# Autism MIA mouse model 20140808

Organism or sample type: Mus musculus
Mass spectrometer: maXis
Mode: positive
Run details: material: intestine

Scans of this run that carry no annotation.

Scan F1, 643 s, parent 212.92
106.96 54
115.97 56
116.47 31
124.97 74
125.47 49
125.97 48
125.99 29
133.98 100
134.48 58
134.98 61
142.99 55
145.95 32
151.98 27
155.96 45
156.00 29
156.97 40
161.53 27
163.96 53
165.99 28
200.94 29
209.95 27
212.97 44

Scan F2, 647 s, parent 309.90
52.60 38
196.91 41
200.93 34
221.92 46
223.12 34
230.93 40
240.89 35
242.90 34
243.41 35
258.89 43
260.91 34
276.85 40
276.91 66
281.90 48
286.91 43
290.90 36
291.38 34
294.92 100
295.92 37
296.90 39
299.92 48
300.40 86

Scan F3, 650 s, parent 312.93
148.09 16
229.89 20
241.42 16
258.14 20
266.91 16
268.38 17
272.96 21
276.91 78
276.96 20
278.91 16
287.70 20
289.34 18
290.92 20
293.50 20
294.92 100
295.95 18
297.99 25
299.91 20
300.40 16
304.87 18
308.93 20
312.93 37

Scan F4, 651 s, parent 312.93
126.02 28
206.26 31
225.90 32
258.90 28
264.88 30
264.94 30
271.39 34
276.91 63
281.38 28
282.41 34
288.03 35
290.90 29
290.95 29
291.92 29
294.92 100
295.91 36
295.91 44
296.91 50
299.39 36
299.91 32
312.93 33
313.20 32

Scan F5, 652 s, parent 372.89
123.39 34
134.95 32
180.95 32
200.02 34
215.13 31
271.41 35
291.82 41
293.94 31
299.03 32
300.40 45
301.88 39
301.98 39
318.85 67
328.38 52
335.40 37
335.86 52
336.87 100
338.90 37
340.89 39
353.90 43
354.88 93
355.88 33

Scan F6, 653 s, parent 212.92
106.96 26
115.97 31
124.97 42
125.47 18
125.98 14
133.98 100
134.48 14
134.94 18
134.97 14
142.98 47
143.48 14
144.99 15
154.96 27
163.96 25
172.97 28
173.44 14
173.96 14
174.98 14
191.95 25
193.97 15
212.96 21
213.09 14

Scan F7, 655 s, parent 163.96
91.05 11
97.96 37
98.45 15
98.95 12
106.96 22
115.96 23
116.97 13
124.97 37
126.48 11
126.96 12
128.94 12
133.98 100
134.49 11
135.00 14
135.98 16
142.98 39
143.48 13
143.98 12
144.98 14
146.45 12
154.95 22
160.91 12

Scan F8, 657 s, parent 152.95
56.64 22
71.74 29
89.99 24
98.07 22
106.43 26
109.35 25
110.01 25
110.98 25
111.99 29
116.93 100
124.37 31
124.97 31
125.98 34
131.01 29
132.97 26
133.34 32
134.94 48
134.96 67
135.94 30
137.60 31
138.98 29
142.99 33

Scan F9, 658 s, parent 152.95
47.89 18
75.24 15
92.45 26
94.15 23
106.99 17
110.01 26
111.01 7
116.82 20
116.93 44
117.93 14
130.48 25
131.17 30
133.50 31
133.98 23
134.94 100
136.94 27
136.96 35
137.00 7
140.00 33
142.47 33
153.07 34

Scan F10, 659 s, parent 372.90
50.43 33
66.68 32
200.14 29
230.93 32
276.94 36
282.40 31
297.88 35
299.90 34
311.28 38
321.39 44
324.44 34
325.36 36
327.54 32
327.88 42
336.88 49
345.92 30
353.39 39
354.89 100
356.86 36
356.88 30
364.33 36
372.91 40

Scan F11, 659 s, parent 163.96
97.96 16
100.99 17
106.96 28
115.97 57
116.97 18
118.98 16
124.97 65
125.02 14
133.98 100
134.48 41
134.95 17
134.98 18
138.95 14
142.96 19
142.99 32
143.48 15
147.26 17
148.03 14
152.95 14
154.96 23
156.96 15
163.97 20

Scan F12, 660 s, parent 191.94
97.99 29
128.99 100
132.68 38
133.98 57
134.96 41
150.95 39
151.00 47
153.51 47
155.95 38
159.95 39
161.05 48
167.98 41
168.99 41
170.01 64
171.46 29
174.98 29
181.47 34
182.90 29
184.03 40
185.96 44
186.06 38
191.95 29

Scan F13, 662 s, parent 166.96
77.84 29
85.87 45
107.46 100
115.65 35
118.96 40
126.99 31
130.94 44
133.97 91
134.48 55
134.98 36
138.02 30
138.17 47
141.94 39
142.98 43
146.02 40
148.00 48
152.07 45
152.96 22
154.50 41
155.96 48
160.07 44
164.96 34

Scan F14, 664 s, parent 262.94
70.08 45
145.07 47
176.48 46
180.94 60
181.95 53
182.95 46
186.07 44
190.96 46
191.30 54
198.93 44
200.96 43
203.44 47
209.94 47
214.11 100
218.14 46
223.37 43
229.12 49
233.44 65
236.94 49
244.94 99
246.13 100
262.89 44

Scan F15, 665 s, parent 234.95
55.56 21
97.96 20
129.10 22
160.93 22
163.96 31
177.55 22
180.92 27
188.54 22
191.05 21
195.94 22
196.53 22
198.93 62
199.92 40
211.92 22
213.95 24
216.94 44
217.93 21
225.95 21
230.92 26
231.10 23
232.93 22
234.95 100

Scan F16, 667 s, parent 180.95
55.07 20
89.99 24
95.97 27
95.99 23
96.70 22
97.97 31
101.95 28
116.95 26
120.99 21
131.00 30
134.94 34
135.94 29
139.96 20
140.96 27
141.96 57
142.96 26
146.96 26
152.96 100
154.94 18
154.98 35
161.01 35
162.97 25

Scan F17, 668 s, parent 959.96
73.23 11
394.13 11
522.11 2
730.80 7
733.67 10
758.42 9
778.38 13
784.01 23
805.63 13
837.73 17
847.10 13
863.59 14
870.09 12
891.24 20
924.64 9
942.85 11
946.29 9
956.88 7
957.93 12
959.87 10
959.96 100
960.11 15

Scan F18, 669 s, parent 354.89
163.02 38
179.00 38
212.92 36
248.94 75
252.22 35
258.93 100
269.92 56
276.93 32
276.95 36
280.87 49
296.86 43
297.41 31
297.90 40
308.92 58
313.02 42
313.90 40
314.39 44
326.88 42
330.92 47
336.88 36
337.96 37
347.38 38

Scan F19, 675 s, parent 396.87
208.91 39
248.90 34
275.51 34
292.89 51
298.93 32
298.96 39
313.86 33
320.99 36
321.40 40
337.37 36
342.81 45
346.36 48
352.86 33
354.11 33
354.81 37
357.87 34
365.89 37
366.87 36
368.87 37
369.87 36
377.90 100
381.19 43

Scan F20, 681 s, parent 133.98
62.35 22
64.76 15
75.29 17
88.95 19
97.96 47
97.97 26
106.96 58
107.46 21
107.96 17
114.00 21
115.97 54
116.46 21
116.80 21
116.94 39
117.98 9
124.97 40
125.47 17
125.97 12
129.45 22
132.10 23
133.98 100
134.19 9

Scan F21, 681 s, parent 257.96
68.30 51
111.44 60
124.98 59
133.98 100
151.10 50
152.95 49
164.97 72
186.56 51
186.62 51
187.45 43
199.59 46
207.88 43
214.08 50
214.92 57
216.93 46
217.01 51
217.93 53
219.92 46
220.96 46
229.08 48
230.92 44
232.45 44

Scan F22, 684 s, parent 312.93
124.61 20
128.23 18
233.90 31
236.95 19
237.93 20
242.42 18
242.90 18
246.41 21
258.89 29
260.44 22
263.94 19
269.91 22
269.93 36
270.41 21
270.93 20
272.42 20
276.91 65
290.89 22
294.92 100
298.91 19
299.91 33
312.92 43

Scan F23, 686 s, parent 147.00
49.16 20
97.96 31
98.97 19
104.04 25
106.97 28
115.97 24
120.04 17
120.73 18
120.93 18
124.97 29
124.99 26
125.97 26
128.51 14
130.01 18
132.96 21
133.98 100
134.48 30
134.95 19
142.98 41
143.48 25
144.98 34
145.49 21

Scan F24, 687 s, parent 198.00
101.90 30
102.15 28
112.06 32
116.93 28
132.93 24
134.95 42
143.48 27
144.93 26
148.98 29
151.90 24
156.96 84
157.49 34
158.96 24
159.03 26
168.97 27
173.47 30
174.71 24
174.97 100
176.46 26
176.99 29
180.94 28
190.98 34

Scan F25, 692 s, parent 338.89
156.51 51
225.90 46
239.13 44
240.38 43
253.42 43
258.93 49
264.39 43
271.38 54
291.41 44
291.90 100
293.43 44
298.40 43
298.88 44
299.82 44
299.89 62
300.90 77
301.86 43
308.90 57
316.90 61
321.39 52
329.19 44
336.53 60

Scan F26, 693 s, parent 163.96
88.95 15
97.96 19
106.96 15
115.97 55
116.95 16
116.98 17
124.97 43
125.97 24
126.97 14
133.98 100
134.48 19
134.94 24
134.98 20
136.94 13
140.48 14
142.99 23
143.35 17
152.96 14
155.48 16
155.97 14
156.00 15
163.96 31

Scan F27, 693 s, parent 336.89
108.05 42
117.06 39
160.42 43
187.86 41
224.90 39
269.44 47
272.89 42
276.89 46
280.37 48
289.93 54
290.90 100
291.38 46
292.39 37
296.90 37
307.42 38
308.91 46
312.90 37
317.94 50
318.88 38
321.88 42
334.88 38
337.11 56

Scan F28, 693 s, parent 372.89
198.95 34
211.29 39
233.04 37
240.45 42
241.47 32
259.29 31
260.92 30
270.42 35
299.90 35
303.97 50
305.87 30
307.39 35
318.86 69
323.91 40
329.91 32
336.88 69
337.39 30
339.91 39
354.89 100
355.89 30
362.45 45
372.89 46

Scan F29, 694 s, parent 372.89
152.95 20
156.89 17
180.94 28
196.96 19
232.90 22
243.86 20
269.93 22
284.41 18
301.89 22
304.91 19
318.86 29
326.91 24
330.39 20
336.88 38
337.87 20
342.48 19
346.20 17
346.89 19
346.99 19
354.89 100
355.89 28
372.90 40

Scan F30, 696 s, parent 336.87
203.92 30
221.01 31
222.94 31
225.87 30
249.42 40
251.91 42
258.89 36
258.93 32
265.89 40
270.93 36
272.88 34
281.88 35
282.40 40
285.95 31
287.38 50
290.90 64
291.91 36
299.86 32
299.90 100
330.38 35
332.87 38
333.91 31
